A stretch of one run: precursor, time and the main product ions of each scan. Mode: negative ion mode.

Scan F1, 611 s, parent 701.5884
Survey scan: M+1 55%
ms2 = [
    (641.571, 100),
    (642.575, 56),
    (643.575, 17),
    (126.904, 5)
]

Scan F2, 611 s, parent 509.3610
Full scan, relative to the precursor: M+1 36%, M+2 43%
ms2 = [
    (126.904, 100),
    (433.265, 96)
]

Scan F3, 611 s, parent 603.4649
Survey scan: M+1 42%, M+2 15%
ms2 = [
    (126.905, 100),
    (603.465, 30),
    (347.226, 21),
    (255.232, 12),
    (126.933, 6),
    (335.186, 3),
    (361.237, 3)
]

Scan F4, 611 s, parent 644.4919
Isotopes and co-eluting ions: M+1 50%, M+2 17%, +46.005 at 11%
ms2 = [
    (644.491, 100),
    (126.904, 18),
    (377.758, 9),
    (642.578, 7)
]

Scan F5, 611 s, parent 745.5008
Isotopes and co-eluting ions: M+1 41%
ms2 = [
    (126.905, 100),
    (745.500, 60),
    (253.216, 20),
    (281.248, 12),
    (255.232, 11),
    (743.481, 10),
    (369.344, 9),
    (312.286, 8)
]

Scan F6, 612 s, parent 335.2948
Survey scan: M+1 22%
ms2 = [
    (335.296, 100)
]

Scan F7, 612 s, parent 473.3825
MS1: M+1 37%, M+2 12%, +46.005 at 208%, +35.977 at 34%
ms2 = [
    (473.382, 100),
    (219.086, 16),
    (387.277, 14),
    (357.276, 10),
    (457.359, 10),
    (440.313, 9)
]

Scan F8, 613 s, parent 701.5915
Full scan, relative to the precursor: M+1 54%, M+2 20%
ms2 = [
    (641.572, 100),
    (642.574, 48),
    (643.571, 13)
]

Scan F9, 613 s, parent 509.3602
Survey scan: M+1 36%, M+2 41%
ms2 = [
    (433.258, 100),
    (363.184, 99),
    (129.770, 56)
]

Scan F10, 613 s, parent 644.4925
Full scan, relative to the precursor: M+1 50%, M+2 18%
ms2 = [
    (644.495, 100),
    (126.905, 14),
    (642.583, 11),
    (310.828, 10),
    (309.281, 9),
    (145.029, 9)
]

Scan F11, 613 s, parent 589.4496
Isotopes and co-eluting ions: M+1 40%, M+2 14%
ms2 = [
    (589.449, 100),
    (241.215, 57),
    (112.985, 33),
    (255.234, 22),
    (587.464, 21),
    (347.225, 18),
    (126.905, 15),
    (533.353, 14),
    (242.221, 13),
    (256.236, 12),
    (534.350, 7),
    (283.260, 7)
]

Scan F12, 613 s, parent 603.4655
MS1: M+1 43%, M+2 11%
ms2 = [
    (126.905, 100),
    (603.464, 34),
    (347.228, 8),
    (256.235, 5),
    (255.232, 5),
    (347.216, 4),
    (363.227, 3),
    (297.276, 3)
]

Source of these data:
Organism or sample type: Asparagopsis taxiformis
Acquired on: Bruker timsTOF
Sample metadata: sampling year: 2021; time: Summer; material: gametophyte thalli; extract: crude extract; temp: 29
Dataset: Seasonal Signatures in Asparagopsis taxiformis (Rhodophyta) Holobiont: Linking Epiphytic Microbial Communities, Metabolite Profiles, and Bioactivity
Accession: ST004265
